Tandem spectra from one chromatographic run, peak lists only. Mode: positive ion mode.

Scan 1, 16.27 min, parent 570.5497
* 121.1314 <10>
* 123.0745 <12>
* 135.1455 <23>
* 137.1073 <13>
* 153.1764 <4>
* 157.1824 <3>
* 163.1754 <9>
* 173.1846 <3>
* 207.1774 <10>
* 225.2148 <100>
* 226.2632 <2>
* 299.3114 <3>
* 328.3932 <27>
* 496.5937 <29>
* 514.6874 <6>

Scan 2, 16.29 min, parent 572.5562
* 121.1470 <7>
* 122.0702 <5>
* 123.0728 <7>
* 135.0956 <13>
* 136.0440 <9>
* 137.0525 <7>
* 149.0648 <7>
* 150.1719 <5>
* 153.1587 <6>
* 158.1947 <6>
* 173.1287 <5>
* 207.2536 <5>
* 225.1782 <47>
* 226.1915 <40>
* 227.2310 <8>
* 255.2787 <23>
* 272.3031 <89>
* 273.3020 <100>
* 274.3029 <18>
* 328.3666 <9>
* 329.3836 <19>
* 497.5902 <15>

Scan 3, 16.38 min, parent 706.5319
* 184.0742 <100>
* 185.0778 <26>
* 186.0787 <12>

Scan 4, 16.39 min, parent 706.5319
* 183.9902 <100>
* 185.0014 <32>
* 185.9961 <12>

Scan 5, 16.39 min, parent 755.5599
* 184.0742 <100>
* 185.0776 <13>
* 225.2237 <5>
* 272.2982 <5>
* 419.3424 <2>
* 570.5506 <50>
* 684.6092 <2>

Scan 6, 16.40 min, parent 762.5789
* 103.8710 <4>
* 105.9697 <4>
* 128.9648 <5>
* 146.1811 <5>
* 184.0739 <100>
* 195.0043 <4>
* 199.1336 <5>
* 242.8625 <4>
* 245.9524 <4>
* 290.3600 <5>
* 324.0259 <5>
* 388.4151 <4>
* 399.3039 <4>
* 406.0037 <5>
* 406.4220 <5>
* 466.2080 <4>
* 484.8541 <7>
* 550.3251 <9>
* 555.7562 <5>
* 618.2827 <6>
* 634.0035 <5>
* 732.7596 <5>

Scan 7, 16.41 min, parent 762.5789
* 184.0849 <26>
* 195.0353 <6>
* 233.1394 <4>
* 450.4193 <4>
* 466.3881 <4>
* 477.4157 <3>
* 491.3707 <12>
* 550.4546 <37>
* 563.5759 <45>
* 575.6534 <10>
* 576.5486 <3>
* 577.6483 <45>
* 601.3692 <6>
* 603.6134 <4>
* 618.0269 <4>
* 621.6183 <100>
* 703.6924 <6>
* 704.6147 <37>
* 723.5186 <4>
* 726.8499 <6>
* 744.5857 <15>
* 745.5244 <8>

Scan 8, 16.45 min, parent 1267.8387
* 503.4486 <15>
* 527.3712 <21>
* 649.2374 <18>
* 723.8557 <13>
* 726.5625 <11>
* 857.5543 <15>
* 899.0802 <11>
* 899.7982 <24>
* 929.4973 <12>
* 955.8888 <9>
* 967.9492 <14>
* 1041.5243 <17>
* 1071.9330 <15>
* 1075.2252 <17>
* 1165.3601 <9>
* 1168.7817 <15>
* 1178.4619 <9>
* 1185.0846 <11>
* 1191.9406 <24>
* 1210.7357 <100>
* 1211.8030 <42>
* 1233.7814 <10>

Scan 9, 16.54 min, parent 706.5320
* 184.0742 <100>
* 185.0777 <28>
* 186.0786 <12>

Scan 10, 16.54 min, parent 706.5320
* 184.0270 <100>
* 185.0203 <27>
* 186.0497 <12>

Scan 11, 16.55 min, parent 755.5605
* 184.0742 <100>
* 185.0783 <12>
* 222.0161 <3>
* 272.3000 <3>
* 346.3344 <2>
* 359.3315 <2>
* 570.5497 <36>

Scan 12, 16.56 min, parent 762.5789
* 98.0549 <3>
* 155.1362 <3>
* 184.0741 <100>
* 199.1187 <4>
* 203.0819 <3>
* 276.1048 <4>
* 308.1277 <4>
* 324.0183 <5>
* 337.2751 <8>
* 381.3675 <4>
* 410.0863 <3>
* 415.1041 <4>
* 576.0607 <3>
* 621.4891 <12>
* 680.5057 <3>

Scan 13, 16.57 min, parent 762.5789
* 184.0628 <12>
* 337.3936 <3>
* 550.3397 <5>
* 577.5633 <13>
* 621.5294 <100>
* 701.9684 <2>
* 703.5085 <9>
* 704.4741 <6>
* 744.4963 <2>

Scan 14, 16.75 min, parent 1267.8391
* 623.4849 <23>
* 649.4710 <21>
* 696.3876 <23>
* 726.7191 <8>
* 729.7543 <8>
* 763.4628 <19>
* 861.6844 <14>
* 869.8475 <8>
* 875.7821 <23>
* 929.5999 <12>
* 931.8476 <11>
* 933.9087 <15>
* 1041.7925 <33>
* 1095.0920 <7>
* 1097.7207 <100>
* 1153.0745 <19>
* 1154.0541 <10>
* 1194.0454 <8>
* 1205.6016 <22>
* 1210.8846 <10>
* 1232.1929 <11>
* 1267.8466 <13>

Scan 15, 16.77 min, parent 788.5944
* 184.0493 <30>
* 403.4745 <5>
* 461.4229 <7>
* 476.3190 <13>
* 521.4905 <8>
* 577.6254 <18>
* 589.5662 <18>
* 601.6671 <5>
* 602.6766 <14>
* 603.5583 <100>
* 610.4650 <15>
* 626.3159 <5>
* 632.0274 <6>
* 647.5386 <16>
* 668.4678 <6>
* 728.4604 <26>
* 729.5754 <63>
* 730.6660 <78>
* 745.3146 <7>
* 769.7766 <8>
* 770.6011 <16>
* 771.6625 <13>

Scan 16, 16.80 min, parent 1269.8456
* 694.4591 <30>
* 732.3683 <12>
* 876.7820 <18>
* 901.7202 <38>
* 928.0793 <18>
* 985.9070 <47>
* 986.6820 <77>
* 988.9970 <20>
* 1005.7172 <17>
* 1015.1014 <17>
* 1040.2756 <18>
* 1042.0251 <100>
* 1042.7839 <73>
* 1043.8855 <45>
* 1097.0641 <60>
* 1098.3496 <84>
* 1099.7057 <44>
* 1154.7733 <55>
* 1184.7783 <18>
* 1208.0455 <22>
* 1210.8726 <27>
* 1237.8159 <14>

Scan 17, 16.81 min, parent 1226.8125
* 875.6434 <4>
* 931.7298 <7>
* 985.5764 <9>
* 1041.5200 <38>
* 1095.7808 <4>
* 1097.1387 <38>
* 1097.7803 <54>
* 1151.8934 <7>
* 1152.5454 <7>
* 1153.1750 <37>
* 1153.9105 <100>

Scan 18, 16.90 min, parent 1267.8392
* 863.8340 <52>
* 931.6763 <79>
* 981.7860 <67>
* 985.7880 <100>
* 1039.7632 <34>
* 1041.7228 <49>
* 1045.9143 <72>
* 1096.4342 <13>
* 1153.0688 <16>
* 1167.8990 <66>

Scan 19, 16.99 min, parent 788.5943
* 184.0888 <21>
* 219.2460 <3>
* 289.1821 <3>
* 313.2675 <2>
* 319.2747 <2>
* 341.3088 <6>
* 368.2994 <10>
* 460.1144 <3>
* 504.0865 <5>
* 532.5587 <3>
* 577.7231 <3>
* 589.7333 <5>
* 601.4861 <2>
* 602.5875 <11>
* 603.5674 <36>
* 604.3678 <7>
* 647.6459 <13>
* 706.6266 <6>
* 728.5964 <4>
* 730.4991 <100>
* 731.5774 <4>
* 770.2169 <4>

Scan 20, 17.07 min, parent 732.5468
* 183.9948 <100>
* 185.0089 <28>
* 186.0057 <11>

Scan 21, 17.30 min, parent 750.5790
* 184.0102 <8>
* 392.4062 <4>
* 429.6719 <2>
* 438.4321 <5>
* 496.3547 <4>
* 498.4815 <3>
* 518.4969 <2>
* 546.4699 <4>
* 565.6592 <22>
* 576.5419 <3>
* 609.5284 <39>
* 610.1511 <3>
* 663.5389 <2>
* 689.9291 <2>
* 690.9061 <3>
* 692.5117 <100>
* 732.8174 <8>

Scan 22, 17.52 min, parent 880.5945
* 92.0455 <4>
* 95.8898 <4>
* 99.0666 <4>
* 106.0508 <4>
* 184.0741 <20>
* 347.3608 <4>
* 375.1082 <6>
* 509.2061 <10>
* 626.0625 <5>
* 628.1705 <4>
* 688.1467 <4>
* 701.4133 <4>
* 702.4355 <6>
* 793.4785 <100>

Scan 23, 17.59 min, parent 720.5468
* 184.0742 <100>
* 185.0779 <28>
* 186.0786 <12>
* 720.5469 <13>

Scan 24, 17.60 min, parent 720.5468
* 184.0424 <100>
* 185.0764 <30>
* 186.0862 <11>
* 596.6877 <4>

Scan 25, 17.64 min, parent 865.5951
* 258.1992 <3>
* 509.3055 <2>
* 556.5430 <2>
* 581.3354 <4>
* 593.4886 <3>
* 602.6353 <4>
* 637.6519 <2>
* 678.6296 <3>
* 680.0084 <29>
* 680.7866 <100>
* 778.7220 <4>
* 780.6806 <13>
* 819.5513 <2>
* 847.6020 <19>
* 848.7687 <3>

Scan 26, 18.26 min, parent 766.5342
* 95.0862 <2>
* 133.0866 <2>
* 146.9826 <44>
* 184.0743 <100>
* 339.2896 <2>
* 340.2943 <4>
* 561.4904 <15>
* 583.4726 <29>
* 625.5127 <7>
* 707.4671 <6>

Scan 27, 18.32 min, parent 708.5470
* 184.0743 <100>
* 185.0779 <27>
* 186.0786 <11>

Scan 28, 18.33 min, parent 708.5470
* 184.0300 <100>
* 185.0370 <32>
* 186.0669 <13>

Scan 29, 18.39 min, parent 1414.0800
* 706.5288 <68>
* 707.5757 <100>
* 708.5422 <51>
* 720.5563 <11>
* 721.5807 <14>
* 722.5698 <7>
* 889.7313 <4>
* 890.6028 <6>
* 891.5824 <5>
* 1355.1331 <5>

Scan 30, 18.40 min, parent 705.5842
* 138.0620 <2>
* 184.0742 <100>
* 185.0778 <30>
* 186.0783 <13>
* 305.0359 <2>
* 380.0651 <2>
* 393.8893 <2>
* 408.8926 <2>
* 450.3265 <2>
* 507.9509 <2>
* 653.1852 <2>
* 664.4142 <3>

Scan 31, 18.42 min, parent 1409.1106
* 685.6371 <3>
* 703.6096 <69>
* 704.6132 <3>
* 706.5774 <94>
* 717.6034 <3>
* 720.5729 <11>
* 809.7168 <3>
* 886.6792 <2>
* 888.0164 <4>
* 889.0219 <19>
* 889.6935 <100>

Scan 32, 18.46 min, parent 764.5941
* 184.0454 <100>
* 480.3855 <4>
* 524.3733 <10>
* 579.6644 <3>
* 623.6181 <33>
* 706.5482 <19>
* 734.3071 <4>
* 746.8040 <2>

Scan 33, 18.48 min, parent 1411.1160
* 307.9940 <3>
* 685.5713 <3>
* 703.5786 <40>
* 704.6271 <66>
* 705.6828 <31>
* 706.6401 <50>
* 707.6061 <83>
* 708.6031 <41>
* 717.8131 <2>
* 719.7235 <3>
* 720.7517 <6>
* 721.7251 <7>
* 722.6039 <5>
* 887.8940 <4>
* 889.7019 <62>
* 890.6860 <100>
* 891.6707 <64>

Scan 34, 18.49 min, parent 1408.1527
* 676.4871 <2>
* 690.7120 <2>
* 703.5047 <59>
* 704.5853 <100>
* 705.5968 <73>
* 706.6376 <3>
* 717.9567 <3>
* 718.6982 <6>
* 886.4391 <28>
* 887.6483 <92>
* 888.7285 <55>

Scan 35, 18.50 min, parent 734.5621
* 184.0349 <100>
* 185.0335 <29>
* 186.0663 <11>

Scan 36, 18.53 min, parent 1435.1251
* 686.6854 <2>
* 703.5798 <61>
* 704.5724 <47>
* 717.6372 <4>
* 732.5929 <77>
* 733.5776 <75>
* 746.6322 <10>
* 747.5530 <7>
* 856.7039 <3>
* 886.6613 <2>
* 914.4321 <5>
* 915.6549 <100>
* 916.6567 <92>
* 1377.2456 <3>

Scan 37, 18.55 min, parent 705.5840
* 184.0741 <100>
* 185.0778 <26>
* 186.0785 <11>

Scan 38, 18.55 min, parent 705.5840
* 184.0760 <100>
* 185.0725 <32>
* 186.1253 <12>
* 687.5918 <11>

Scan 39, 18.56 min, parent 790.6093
* 184.0159 <100>
* 262.3162 <16>
* 524.2739 <9>
* 591.6100 <9>
* 603.6179 <4>
* 604.6829 <7>
* 605.5898 <53>
* 606.5680 <2>
* 610.1273 <4>
* 610.7889 <22>
* 612.6543 <7>
* 617.5613 <3>
* 628.6869 <15>
* 649.5554 <96>
* 676.3365 <3>
* 730.6717 <3>
* 731.9100 <12>
* 732.7020 <90>
* 772.6180 <3>

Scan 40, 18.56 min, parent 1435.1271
* 685.6663 <3>
* 703.6304 <57>
* 717.6965 <3>
* 732.5872 <83>
* 746.6070 <9>
* 914.2959 <6>
* 915.6696 <100>

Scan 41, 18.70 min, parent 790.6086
* 184.0294 <78>
* 506.5696 <4>
* 524.4390 <4>
* 605.5437 <20>
* 617.6940 <3>
* 649.5590 <21>
* 731.7392 <5>
* 732.6050 <100>

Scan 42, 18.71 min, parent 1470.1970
* 720.6774 <2>
* 732.5973 <88>
* 737.8954 <7>
* 738.7159 <61>
* 746.6252 <10>
* 752.6759 <3>
* 914.5918 <7>
* 915.6713 <100>
* 916.6741 <2>

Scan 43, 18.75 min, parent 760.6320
* 146.9825 <7>
* 184.0742 <100>
* 185.0778 <23>
* 186.0786 <8>
* 577.5659 <47>
* 701.5589 <21>

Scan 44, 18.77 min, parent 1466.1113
* 732.6577 <71>
* 733.6218 <100>
* 734.6941 <55>
* 746.6327 <9>
* 747.6797 <17>
* 748.6566 <9>
* 915.6450 <3>
* 916.6843 <5>
* 917.6650 <3>
* 1407.2070 <4>

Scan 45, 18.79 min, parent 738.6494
* 184.0553 <100>
* 185.0687 <16>
* 720.8635 <3>
* 721.6989 <17>

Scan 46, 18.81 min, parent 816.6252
* 629.6610 <2>
* 630.6280 <5>
* 631.6637 <30>
* 675.7338 <12>
* 757.1665 <6>
* 758.5998 <100>

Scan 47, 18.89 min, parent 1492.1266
* 731.9996 <6>
* 732.6520 <58>
* 733.6331 <87>
* 734.6136 <44>
* 746.6218 <8>
* 747.6837 <11>
* 748.7516 <4>
* 758.6083 <66>
* 759.6373 <100>
* 760.6987 <52>
* 772.5631 <7>
* 773.6451 <20>
* 774.6362 <10>
* 915.5692 <4>
* 916.6785 <5>
* 917.7021 <4>
* 941.8146 <2>
* 942.7767 <7>
* 943.7750 <6>
* 1432.0548 <4>
* 1433.2690 <10>

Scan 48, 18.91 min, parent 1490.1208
* 732.5898 <97>
* 746.5986 <15>
* 758.6191 <100>
* 772.7448 <16>
* 915.5676 <5>
* 941.6849 <5>
* 1431.1556 <5>

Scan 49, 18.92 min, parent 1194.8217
* 563.3563 <17>
* 619.4271 <22>
* 675.5009 <36>
* 727.3122 <3>
* 728.5227 <17>
* 729.3998 <52>
* 731.7516 <100>
* 784.5414 <44>
* 785.4449 <42>
* 786.1809 <4>
* 787.5705 <11>
* 840.2626 <39>
* 841.4180 <45>
* 842.2231 <3>
* 843.6053 <9>
* 896.8978 <40>
* 897.9859 <3>
* 899.6638 <11>
* 953.3198 <10>

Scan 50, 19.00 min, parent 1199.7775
* 677.4380 <5>
* 678.4671 <7>
* 730.5049 <7>
* 731.4661 <9>
* 732.3992 <15>
* 733.4093 <13>
* 734.4752 <12>
* 735.5096 <7>
* 786.3789 <7>
* 787.3741 <12>
* 788.3598 <20>
* 789.4059 <11>
* 842.0309 <6>
* 842.7237 <5>
* 843.6346 <18>
* 844.4894 <9>
* 845.3948 <14>
* 898.6200 <5>
* 899.6416 <17>
* 900.6480 <16>
* 921.6625 <100>
* 922.6599 <44>

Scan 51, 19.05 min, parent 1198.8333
* 110.8811 <27>
* 133.0827 <47>
* 167.1761 <26>
* 223.2297 <32>
* 255.1573 <25>
* 324.0347 <44>
* 511.3669 <32>
* 554.7430 <30>
* 561.3740 <30>
* 686.7617 <33>
* 844.3969 <28>
* 900.0252 <32>
* 919.5729 <56>
* 921.5911 <100>
* 1174.3469 <33>
* 1184.7587 <64>

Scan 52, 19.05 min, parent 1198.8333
* 676.4863 <11>
* 677.4565 <17>
* 678.4693 <13>
* 730.6312 <21>
* 731.5193 <29>
* 732.4733 <28>
* 733.5061 <29>
* 734.5382 <22>
* 785.6609 <15>
* 786.4203 <16>
* 787.3546 <43>
* 788.4341 <33>
* 789.5865 <12>
* 841.2702 <11>
* 842.3673 <17>
* 843.4105 <40>
* 844.4470 <30>
* 845.5876 <10>
* 898.5505 <16>
* 899.6240 <35>
* 900.6307 <16>
* 921.7004 <100>

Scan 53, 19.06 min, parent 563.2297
* 149.0623 <20>
* 159.0621 <19>
* 161.0642 <7>
* 171.0941 <14>
* 179.1142 <3>
* 185.1185 <5>
* 187.0812 <4>
* 189.0887 <9>
* 201.0922 <24>
* 213.1020 <20>
* 219.0971 <8>
* 231.1241 <35>
* 249.1148 <41>
* 297.1377 <7>
* 307.1541 <4>
* 349.1933 <7>
* 367.1728 <9>
* 379.1608 <18>
* 397.2375 <36>
* 415.2316 <18>
* 457.2428 <100>
* 545.3477 <3>

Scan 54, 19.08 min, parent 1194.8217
* 563.2437 <22>
* 619.2891 <30>
* 675.3841 <50>
* 727.7803 <9>
* 728.6802 <23>
* 729.3347 <60>
* 731.4240 <71>
* 782.8726 <5>
* 783.6931 <9>
* 784.7032 <51>
* 785.3732 <67>
* 786.3826 <5>
* 787.5019 <14>
* 839.1279 <7>
* 839.9046 <15>
* 841.1019 <100>
* 843.5632 <15>
* 896.1145 <12>
* 897.2716 <50>
* 899.6339 <15>
* 952.6779 <4>
* 953.5511 <11>

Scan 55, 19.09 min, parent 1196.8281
* 619.3433 <21>
* 620.3167 <25>
* 675.4016 <25>
* 676.4551 <47>
* 677.4886 <21>
* 729.2230 <58>
* 730.2681 <78>
* 731.3785 <67>
* 732.5144 <71>
* 733.4821 <29>
* 784.3372 <19>
* 785.3402 <66>
* 786.2919 <97>
* 787.3361 <53>
* 788.5687 <16>
* 840.1175 <16>
* 841.3580 <61>
* 842.3367 <100>
* 843.3445 <46>
* 897.6544 <51>
* 898.6790 <33>
* 899.5833 <18>

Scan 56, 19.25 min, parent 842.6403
* 146.9819 <8>
* 151.1453 <5>
* 167.0681 <6>
* 184.0744 <100>
* 195.7678 <6>
* 207.9994 <11>
* 217.8228 <6>
* 316.7619 <6>
* 324.0325 <7>
* 326.1772 <7>
* 403.6824 <5>
* 409.2905 <6>
* 415.1031 <6>
* 424.4128 <7>
* 432.0772 <6>
* 449.0905 <5>
* 464.2321 <7>
* 505.3704 <7>
* 657.5775 <12>
* 659.5084 <12>
* 784.2176 <6>

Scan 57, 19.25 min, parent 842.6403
* 184.0581 <2>
* 643.7360 <3>
* 655.9694 <6>
* 656.6609 <4>
* 657.6049 <31>
* 659.6197 <2>
* 701.6307 <6>
* 741.5029 <6>
* 760.6747 <3>
* 781.6154 <2>
* 782.6093 <6>
* 783.7154 <14>
* 784.6355 <100>

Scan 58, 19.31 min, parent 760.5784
* 184.0741 <100>
* 184.0983 <2>
* 185.0777 <22>
* 186.0784 <9>

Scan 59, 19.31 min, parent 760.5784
* 184.0503 <100>
* 185.0422 <25>
* 186.0272 <8>
* 478.4177 <4>
* 506.3974 <3>
* 701.6382 <2>

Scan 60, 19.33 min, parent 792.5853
* 184.0563 <100>
* 185.0579 <17>
* 186.1491 <2>
* 481.4630 <2>
* 550.4280 <6>
* 551.4001 <11>
* 552.4221 <2>
* 733.6425 <4>

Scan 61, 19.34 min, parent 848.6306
* 146.9819 <17>
* 164.0861 <6>
* 170.8908 <7>
* 184.0742 <100>
* 185.0770 <12>
* 216.0191 <7>
* 242.7798 <8>
* 244.2375 <7>
* 324.0088 <9>
* 356.7659 <7>
* 441.2370 <12>
* 463.2230 <8>
* 533.9023 <6>
* 550.1397 <7>
* 575.5093 <12>
* 597.4880 <15>
* 665.4520 <13>
* 669.5286 <8>
* 747.4995 <48>
* 810.3777 <8>
* 815.0731 <8>
* 816.9277 <8>

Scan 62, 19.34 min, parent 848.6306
* 185.1249 <3>
* 387.3452 <4>
* 441.2452 <3>
* 545.3522 <2>
* 564.3550 <4>
* 565.1691 <2>
* 566.4089 <5>
* 575.5282 <2>
* 605.5632 <12>
* 649.6303 <3>
* 663.8098 <6>
* 665.6605 <2>
* 666.6199 <4>
* 747.5259 <33>
* 748.3665 <3>
* 780.6117 <32>
* 789.3929 <20>
* 790.5366 <100>
* 791.2687 <5>
* 813.6185 <2>
* 816.6407 <4>
* 848.6277 <21>

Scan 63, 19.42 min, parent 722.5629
* 184.0533 <2>
* 184.0741 <100>
* 185.0777 <26>
* 186.0785 <12>
* 722.5587 <5>

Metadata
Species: Homo sapiens
Acquired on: LTQ Orbitrap Velos
Preparation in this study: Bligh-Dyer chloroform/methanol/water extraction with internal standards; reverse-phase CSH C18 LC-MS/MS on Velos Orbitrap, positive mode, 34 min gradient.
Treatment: viral protein NSP6 plasmid
Time: 48 h
Material: cells
Strain: HEK293T
Data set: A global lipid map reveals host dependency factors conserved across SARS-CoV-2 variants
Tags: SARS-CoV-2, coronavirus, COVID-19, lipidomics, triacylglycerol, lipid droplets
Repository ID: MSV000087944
